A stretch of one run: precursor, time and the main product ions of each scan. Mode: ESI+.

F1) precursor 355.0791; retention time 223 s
mzs = { 355.079,344.092,312.092,311.089,308.899,307.726,288.921,242.954,224.944,220.934,198.964,197.192,152.850,91.887,90.977,82.945,80.948,62.982 };
intensities = { 787,35,94,610,48,40,154,153,40,262,999,44,38,59,465,62,109,353 };

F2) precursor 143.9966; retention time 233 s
mzs = { 122.019,121.966,120.024,114.115,103.956,102.970,101.116,100.112,98.097,97.008,88.023,85.076,84.960,79.018,72.081,70.013,62.930,58.066 };
intensities = { 30,427,112,238,146,48,25,999,49,26,64,25,304,117,167,33,65,27 };

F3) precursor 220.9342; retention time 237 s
mzs = { 178.122,174.985,164.920,139.963,135.044,127.087,119.049,90.977,89.973,61.065,58.066,57.993 };
intensities = { 89,50,65,35,43,33,104,999,30,29,72,33 };

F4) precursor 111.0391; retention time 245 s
mzs = { 105.003,100.025,98.008,97.010,96.010,90.948,89.002,88.024,88.005,87.004,83.061,79.018,77.999,76.911,70.066,69.071,60.045,56.966 };
intensities = { 58,46,66,202,175,42,107,74,269,999,38,79,87,38,126,49,43,91 };

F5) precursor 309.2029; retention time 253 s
mzs = { 309.203,293.175,291.194,265.179,191.933,174.889,156.076,156.011,117.842,108.044,105.070,92.050,76.892,69.976,69.070 };
intensities = { 999,85,140,93,51,47,120,55,55,114,49,57,49,46,53 };

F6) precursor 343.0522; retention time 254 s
mzs = { 291.195,276.068,275.065,240.232,109.065 };
intensities = { 28,199,999,135,20 };

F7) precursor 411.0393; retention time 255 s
mzs = { 404.717,279.782,276.068,275.065,267.176,123.014,116.957,116.859,114.921,90.977,80.948,66.057,52.957,52.051 };
intensities = { 30,33,163,999,34,30,31,32,31,108,166,26,24,25 };

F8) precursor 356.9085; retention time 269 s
mzs = { 324.796,307.244,288.922,220.934,90.977,80.948 };
intensities = { 47,52,200,560,999,129 };

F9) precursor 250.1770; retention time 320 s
mzs = { 250.177,240.044,226.269,223.075,216.232,195.080,167.085,133.167,133.065,90.977,83.894,80.948,64.016,57.949,57.071 };
intensities = { 999,65,72,80,56,101,69,55,189,217,51,277,58,54,51 };

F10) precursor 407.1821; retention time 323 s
mzs = { 407.182,355.206,270.706,220.934,197.922,176.885,158.964,99.045,90.977,82.945,80.948,72.888,51.069 };
intensities = { 999,28,26,48,30,27,39,25,295,29,51,22,19 };

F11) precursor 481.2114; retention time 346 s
mzs = { 476.063,435.454,406.491,403.159,379.687,346.240,345.237,288.922,270.908,232.048,158.964,138.920,128.103,100.911,90.977,82.945,80.948,64.978 };
intensities = { 60,48,43,46,43,141,999,48,43,42,90,43,42,49,378,79,167,125 };

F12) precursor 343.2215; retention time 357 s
mzs = { 343.221,216.922,214.777,191.223,163.075,141.881,140.068,137.096,105.034,90.977,82.945,80.948,74.884,54.945 };
intensities = { 999,56,41,37,129,48,82,35,76,364,71,448,36,32 };

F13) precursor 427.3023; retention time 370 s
mzs = { 427.302,378.694,320.795,302.996,283.045,223.057,217.873,215.750,197.960,156.987,139.144,96.922,95.030,90.977,83.038,81.890,80.948,58.998 };
intensities = { 999,23,23,23,24,22,24,29,23,25,22,36,22,112,20,20,50,18 };

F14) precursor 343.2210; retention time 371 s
mzs = { 343.221,251.189,250.785,219.773,218.812,216.922,183.977,163.075,149.111,140.068,139.906,105.034,94.085,90.977,84.946,82.945,80.948,62.982 };
intensities = { 999,31,29,29,32,63,28,88,34,69,30,55,29,310,28,95,345,158 };

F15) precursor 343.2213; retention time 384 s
mzs = { 343.221,327.247,290.016,216.921,193.855,163.075,155.879,145.116,140.068,107.967,105.033,92.016,90.977,89.060,82.945,80.948,78.920,62.982 };
intensities = { 999,30,25,31,24,83,23,25,36,42,59,23,296,24,104,344,24,38 };

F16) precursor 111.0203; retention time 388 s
mzs = { 98.007,97.010,96.010,90.948,89.002,88.005,87.004,77.999,72.938,70.066,69.045 };
intensities = { 155,289,117,24,249,545,999,104,57,31,22 };

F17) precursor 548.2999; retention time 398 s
mzs = { 484.019,268.734,226.951,216.922,158.964,138.125,135.080,133.065,120.089,119.086,111.044,106.135,100.970,94.888,90.977,80.948,69.034 };
intensities = { 26,26,38,30,36,21,31,147,103,999,24,21,22,20,88,61,24 };

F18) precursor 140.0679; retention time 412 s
mzs = { 140.068,131.974,118.967,116.972,114.089,113.964,111.968,98.962,98.097,96.081,90.948,75.100,74.097,72.938,72.081,70.066,57.935,56.943 };
intensities = { 999,80,65,320,24,416,28,89,49,24,68,36,551,149,24,78,44,31 };

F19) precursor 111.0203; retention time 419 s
mzs = { 106.015,98.007,97.010,96.010,89.002,88.005,87.004,83.061,77.999,74.938,72.938,70.066,70.029,69.045 };
intensities = { 29,267,568,111,468,999,806,30,79,20,50,87,46,36 };

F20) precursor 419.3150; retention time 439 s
mzs = { 383.883,312.239,153.992,150.027,149.023,140.091,97.091,85.102,82.945,80.948,71.086,57.071 };
intensities = { 56,50,48,104,999,54,45,396,65,58,672,380 };

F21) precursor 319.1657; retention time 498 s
mzs = { 319.166,252.876,213.114,184.889,182.894,90.977 };
intensities = { 999,87,13,656,32,37 };

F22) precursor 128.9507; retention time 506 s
mzs = { 113.964,112.967,111.968,96.010,87.004,86.007,77.999 };
intensities = { 783,31,52,103,999,63,93 };

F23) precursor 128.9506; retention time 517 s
mzs = { 113.964,111.968,97.008,96.010,87.004,86.007,77.999 };
intensities = { 797,57,41,92,999,69,78 };

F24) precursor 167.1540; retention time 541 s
mzs = { 167.154,146.029,143.996,143.967,128.019,125.986,120.981,102.970,100.025,84.960 };
intensities = { 375,57,39,45,61,39,65,196,21,999 };

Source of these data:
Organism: Homo sapiens
MS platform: Q Exactive
Material: blood plasma
Data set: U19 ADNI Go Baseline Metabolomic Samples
